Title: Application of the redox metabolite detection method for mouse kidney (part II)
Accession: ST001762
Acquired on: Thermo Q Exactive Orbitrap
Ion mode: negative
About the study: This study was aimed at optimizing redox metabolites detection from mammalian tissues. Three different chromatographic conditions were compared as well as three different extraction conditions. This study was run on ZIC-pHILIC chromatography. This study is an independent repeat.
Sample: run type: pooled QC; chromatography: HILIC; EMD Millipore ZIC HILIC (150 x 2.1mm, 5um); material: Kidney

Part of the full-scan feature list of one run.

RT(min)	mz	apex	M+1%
2.44	120.999	2.2e6	-
2.44	428.112	1.0e6	17
2.44	199.975	7.0e5	-
2.45	414.096	4.6e6	21
2.46	135.056	7.3e6	8
2.46	204.066	1.3e6	-
2.46	254.697	1.0e6	32
2.46	100.986	9.7e5	-
2.46	309.101	7.9e5	13
2.53	172.991	1.1e6	8
2.53	91.022	8.8e5	-
2.58	100.986	1.0e6	-
2.61	381.981	6.7e5	-
2.71	115.076	7.0e5	-
2.73	121.029	6.3e5	-
2.81	91.022	1.0e6	-
2.81	100.986	9.7e5	-
2.88	121.029	7.5e5	-
2.88	188.986	7.1e5	9
2.98	178.051	1.4e6	12
3.00	94.981	8.8e6	-
3.00	148.994	7.3e6	8
3.00	157.014	3.1e6	6
3.00	120.999	2.3e6	-
3.00	100.986	1.1e6	-
3.03	178.992	1.0e7	8
3.03	222.982	2.0e6	-
3.03	193.008	1.2e6	-
3.18	100.986	1.0e6	-
3.18	117.056	6.2e5	-
3.23	121.041	1.7e6	6
3.23	365.975	1.6e6	14
3.25	144.066	9.7e5	-
3.25	187.025	8.5e5	7
3.25	410.960	6.6e5	17
3.28	154.963	1.5e6	-
3.33	144.067	1.2e6	7
3.33	135.971	6.9e5	-
3.35	446.971	8.1e5	22
3.38	183.066	6.5e5	-
3.40	426.937	3.2e7	16
3.40	94.981	9.1e6	-
3.40	154.963	2.4e6	8
3.40	126.968	9.2e5	9
3.40	115.076	7.7e5	-
3.42	184.961	9.2e6	6
3.42	138.986	1.7e6	-
3.45	396.970	8.2e5	-
3.45	76.970	7.1e5	-
3.47	228.951	2.8e6	-
3.50	120.999	2.0e6	-
3.52	122.991	4.8e6	-
3.60	121.029	7.7e5	-
3.62	122.991	1.1e7	-
3.62	394.930	1.1e6	-
3.62	260.993	1.1e6	-
3.64	139.989	6.3e6	-
3.64	257.963	1.2e6	-
3.67	185.009	5.2e6	-
3.67	257.970	2.5e6	-
3.67	794.937	8.9e5	-
3.69	155.993	1.2e6	-
3.69	87.883	9.1e5	-
3.69	153.989	6.0e5	-
3.72	276.988	1.1e6	-
3.72	197.982	9.4e5	-
3.72	228.008	7.1e5	-
3.72	95.980	6.9e5	-
3.74	225.997	1.2e6	-
3.74	123.986	1.0e6	-
3.74	257.870	8.6e5	-
3.74	257.959	8.5e5	-
3.77	351.978	1.7e6	-
3.77	232.993	1.3e6	-
3.77	233.981	1.2e6	-
3.77	91.022	1.1e6	-
3.77	245.981	1.0e6	-
3.77	226.009	9.4e5	-
3.77	277.995	5.9e5	-
3.79	153.992	7.0e6	-
3.79	274.980	3.7e6	-
3.79	229.958	1.5e6	-
3.79	134.007	1.3e6	-
3.79	352.971	1.1e6	-
3.79	201.001	1.0e6	-
3.79	258.011	9.7e5	-
3.79	241.974	7.8e5	-
3.79	258.028	7.3e5	-
3.81	230.981	2.5e6	-
3.81	197.987	4.8e7	8
3.81	122.991	2.6e7	-
3.81	303.974	1.7e7	-
3.81	230.990	1.5e7	-
3.81	350.975	1.2e7	-
3.81	231.982	1.0e7	14
3.81	227.005	7.2e6	9
3.81	257.970	4.9e6	-
3.81	244.973	2.7e6	-
3.81	321.985	2.3e6	-
3.81	215.995	2.1e6	-
3.81	124.987	1.8e6	-
3.81	175.010	1.8e6	-
3.81	151.981	1.8e6	-
3.81	174.002	1.4e6	-
3.81	214.987	1.2e6	-
3.81	394.915	8.9e5	-
3.81	153.989	8.8e5	-
3.83	261.980	8.3e6	-
3.83	257.996	7.1e6	-
3.84	138.986	1.6e8	7
3.84	152.989	9.4e7	-
3.84	169.992	4.7e7	7
3.84	273.976	2.2e7	-
3.84	200.017	9.1e6	-
3.84	124.994	3.1e6	-
3.84	204.979	2.3e6	-
3.84	216.979	1.8e6	-
3.84	305.970	1.6e6	-
3.86	261.519	7.0e5	-
3.86	257.981	1.2e9	14
3.86	394.965	1.0e9	16
3.86	196.979	4.3e7	-
3.86	306.985	3.7e7	15
3.86	153.997	2.3e7	8
3.86	107.991	5.0e6	-
3.86	154.985	5.0e6	-
3.86	213.992	4.5e6	-
3.86	205.986	3.9e6	-
3.86	172.023	3.6e6	-
3.86	135.986	2.2e6	-
3.86	98.743	1.7e6	-
3.86	228.979	1.3e6	-
3.86	256.974	1.3e6	-
3.86	233.986	8.5e5	-
3.88	304.978	2.3e6	-
3.89	229.986	1.2e8	-
3.89	275.979	2.6e7	12
3.89	260.980	1.4e7	-
3.89	110.991	1.2e7	-
3.89	231.989	1.1e7	-
3.89	199.010	6.5e6	16
3.89	242.981	5.6e6	16
3.89	232.973	5.3e6	-
3.89	228.012	4.9e6	-
3.89	197.481	4.3e6	-
3.89	203.995	3.4e6	-
3.89	138.020	3.0e6	-
3.89	197.977	2.9e6	-
3.89	416.947	2.5e6	-
3.89	398.956	1.5e6	-
3.89	201.021	1.4e6	-
3.89	139.985	1.3e6	-
3.89	162.002	1.3e6	-
3.89	262.983	1.3e6	-
3.89	171.015	1.2e6	-
3.91	790.941	4.3e7	31
3.91	261.973	2.8e6	-
3.91	398.967	2.1e6	-
3.91	233.981	1.7e6	-
3.91	352.971	1.5e6	-
3.91	87.885	1.3e6	-
3.91	87.884	1.0e6	-
3.91	245.982	6.8e5	-
3.91	228.008	6.6e5	-
3.94	159.985	2.8e6	-
3.94	123.994	2.1e6	-
3.94	217.986	1.5e6	-
3.94	201.992	1.0e6	-
3.94	257.959	9.5e5	-
3.94	394.923	9.0e5	-
3.94	164.989	8.1e5	-
3.94	259.970	7.3e5	-
3.94	256.237	6.5e5	-
3.94	258.091	6.4e5	-
3.96	276.988	1.7e6	-
3.96	103.040	1.0e6	-
3.96	257.873	6.2e5	-
3.98	394.944	3.7e6	-
3.98	812.923	2.2e6	-
3.98	227.201	8.3e5	-
3.98	199.170	8.1e5	-
3.98	167.005	8.1e5	-
3.98	245.981	7.2e5	-
3.98	283.264	6.2e5	-
4.03	94.981	8.3e6	-
4.06	111.020	2.7e6	-
4.06	103.004	1.1e6	-
4.06	121.029	6.7e5	-
4.08	75.009	2.4e6	-
4.11	189.034	1.2e6	-
4.13	91.022	9.0e5	-
4.13	132.012	8.0e5	-
4.16	134.047	3.8e6	-
4.23	94.981	1.0e7	-
4.28	257.981	2.1e8	14
4.28	229.986	2.3e7	12
4.28	196.979	1.4e7	-
4.28	273.976	3.6e6	-
4.28	350.975	2.3e6	16
4.28	197.480	1.5e6	-
4.28	100.986	1.3e6	-
4.28	227.005	1.3e6	-
4.28	232.973	1.3e6	-
4.28	154.985	1.2e6	-
4.28	170.995	1.1e6	-
4.28	197.977	9.5e5	-
4.28	242.981	8.8e5	-
4.28	181.992	7.5e5	-
4.30	218.103	1.7e6	11
4.38	76.970	7.0e5	-
4.43	94.981	9.7e6	-
4.53	257.982	1.1e9	15
4.53	394.965	5.9e8	18
4.53	138.986	1.9e8	6
4.53	229.987	1.3e8	12
4.53	152.989	1.1e8	6
4.53	197.987	5.0e7	6
4.53	169.992	4.8e7	-
4.53	306.985	3.8e7	10
4.53	122.991	3.5e7	-
4.53	196.979	3.5e7	13
4.53	275.979	2.7e7	8
4.53	273.976	2.2e7	12
4.53	790.940	2.0e7	31
4.53	303.975	1.8e7	12
4.53	153.997	1.6e7	6
4.53	110.991	1.5e7	-
4.53	260.980	1.2e7	-
4.53	228.013	1.2e7	10
4.53	200.018	1.0e7	-
4.53	260.987	7.8e6	-
4.53	227.005	7.4e6	-
4.53	184.961	7.2e6	-
4.53	178.992	6.9e6	-
4.53	148.994	6.7e6	2
4.53	261.980	6.4e6	9
4.53	107.991	6.3e6	-
4.53	167.005	6.3e6	-
4.53	416.947	6.2e6	16
4.53	199.010	6.0e6	-
4.53	232.974	5.9e6	-
4.53	213.992	5.4e6	-
4.53	242.982	5.2e6	-
4.53	124.994	5.2e6	-
4.53	134.047	4.9e6	6
4.53	350.976	4.4e6	15
4.53	181.992	4.2e6	-
4.53	426.937	3.2e6	14
4.53	205.986	3.0e6	-
4.53	100.986	2.9e6	-
4.53	138.020	2.8e6	-
4.53	135.971	2.6e6	-
4.53	230.981	2.4e6	-
4.53	812.921	2.4e6	-
4.53	335.017	2.2e6	-
4.53	166.054	1.9e6	-
4.53	244.973	1.9e6	-
4.53	237.125	1.8e6	15
4.53	151.981	1.7e6	-
4.53	164.989	1.6e6	-
4.53	261.973	1.6e6	-
4.53	189.034	1.5e6	-
4.53	98.743	1.4e6	-
4.53	193.008	1.4e6	-
4.53	364.990	1.3e6	15
4.53	372.957	1.2e6	-
4.53	185.009	1.0e6	-
4.53	91.022	9.4e5	-
4.53	86.000	9.1e5	-
4.53	456.940	9.0e5	-
4.53	106.996	8.3e5	-
4.53	398.957	7.6e5	-
4.53	188.939	6.6e5	-
4.53	112.986	6.4e5	-
4.53	222.982	6.3e5	-
4.53	834.902	6.2e5	-
4.53	321.985	6.1e5	-
4.53	311.169	5.9e5	-
4.55	363.997	1.5e6	-
4.57	758.970	9.1e5	38
4.60	362.993	9.9e6	-
4.60	275.013	4.0e6	13
4.60	272.002	3.5e6	-
4.62	94.981	1.0e7	-
4.72	129.019	1.1e6	7
4.75	103.040	1.1e6	-
4.80	100.986	1.1e6	-
4.87	394.965	1.9e8	17
4.87	257.981	1.7e8	14
4.87	138.986	2.5e7	6
4.87	229.986	1.7e7	11
4.87	152.989	1.5e7	6
4.87	197.987	9.4e6	7
4.87	306.985	7.8e6	12
4.87	169.992	7.5e6	6
4.87	196.979	6.1e6	13
4.87	790.941	5.3e6	35
4.87	153.997	4.9e6	7
4.87	122.991	4.2e6	-
4.87	275.979	3.7e6	-
4.87	273.976	3.1e6	13
4.87	89.024	2.5e6	-
4.87	303.974	2.2e6	13
4.87	110.991	2.0e6	-
4.87	103.040	1.6e6	-
4.87	416.947	1.5e6	-
4.87	350.975	1.4e6	9
4.87	181.992	1.2e6	-
4.87	261.980	1.2e6	-
4.87	227.004	9.8e5	-
4.87	364.990	8.6e5	14
4.87	167.005	7.9e5	-
4.87	242.981	7.6e5	-
4.87	178.992	7.0e5	-
4.87	232.973	6.9e5	-
4.87	107.991	6.9e5	-
4.87	148.994	5.9e5	-
4.90	164.072	2.3e6	10
4.90	265.044	6.8e5	-
4.92	111.020	8.5e6	5
4.92	243.062	9.1e5	13
4.95	89.024	1.2e7	5
4.95	306.058	1.6e6	-
5.00	135.971	7.0e5	-
5.02	76.970	7.0e5	-
5.05	91.022	9.2e5	-
5.20	94.981	9.3e6	-
5.22	138.986	8.1e5	-
5.25	89.024	7.3e7	4
5.25	135.031	8.6e6	5
5.25	187.042	1.3e6	8
5.25	200.020	9.8e5	-
5.30	157.013	1.2e6	-
5.34	130.087	9.8e5	-
5.34	91.022	7.4e5	-
5.39	89.024	4.0e7	-
5.39	147.030	8.5e5	-
5.39	274.000	8.1e5	-
5.44	135.971	6.1e5	-
5.49	94.981	7.1e6	-
5.52	364.991	2.9e6	16
5.57	193.072	7.2e6	8
5.57	130.087	3.2e6	6
5.59	253.093	1.0e6	11
5.67	173.009	2.7e6	7
5.67	135.971	6.5e5	-
5.79	160.062	1.2e6	-
5.79	100.986	9.8e5	-
5.79	91.022	7.2e5	-
5.82	89.024	1.6e6	-
5.84	128.035	1.1e7	-
5.87	320.062	1.2e6	-
5.87	91.022	8.4e5	-
5.92	302.052	6.3e5	11
5.94	267.073	9.5e6	11
5.94	135.031	9.4e6	6
5.94	100.986	1.0e6	-
5.94	289.055	7.8e5	-
5.97	94.981	8.6e6	-
5.97	130.087	1.5e6	-
5.97	121.029	6.5e5	-
5.97	115.076	6.3e5	-
6.04	143.108	1.5e6	-
6.04	116.072	1.3e6	-
6.04	347.026	8.6e5	-
6.04	95.980	7.8e5	-
6.04	293.176	7.4e5	-
6.09	94.981	8.6e6	-
6.09	178.072	1.3e6	7
6.11	111.009	6.3e5	-
6.14	148.044	7.2e5	-
6.19	203.083	8.3e5	11
6.19	115.076	6.3e5	-
6.21	94.981	8.5e6	-
6.21	187.025	3.5e6	9
6.21	124.991	9.6e5	-
6.24	100.986	1.0e6	-
6.29	254.015	1.7e6	-
6.36	91.022	7.8e5	-
6.36	76.970	5.9e5	-
6.44	94.981	8.0e6	-
6.54	257.981	5.4e7	13
6.54	394.965	4.4e7	16
6.54	191.020	1.2e7	6
6.54	129.019	8.8e6	5
6.54	152.989	8.6e6	6
6.54	197.986	7.3e6	7
6.54	185.022	5.6e6	4
6.54	100.986	4.7e6	-
6.54	187.025	3.3e6	-
6.54	135.031	2.7e6	-
6.54	153.997	2.4e6	-
6.54	122.967	2.2e6	-
6.54	86.000	2.1e6	-
6.54	267.073	1.9e6	-
6.54	135.971	1.8e6	-
6.54	128.035	1.7e6	-
6.54	166.054	1.3e6	6
6.54	116.072	1.1e6	-
6.54	203.082	1.1e6	-
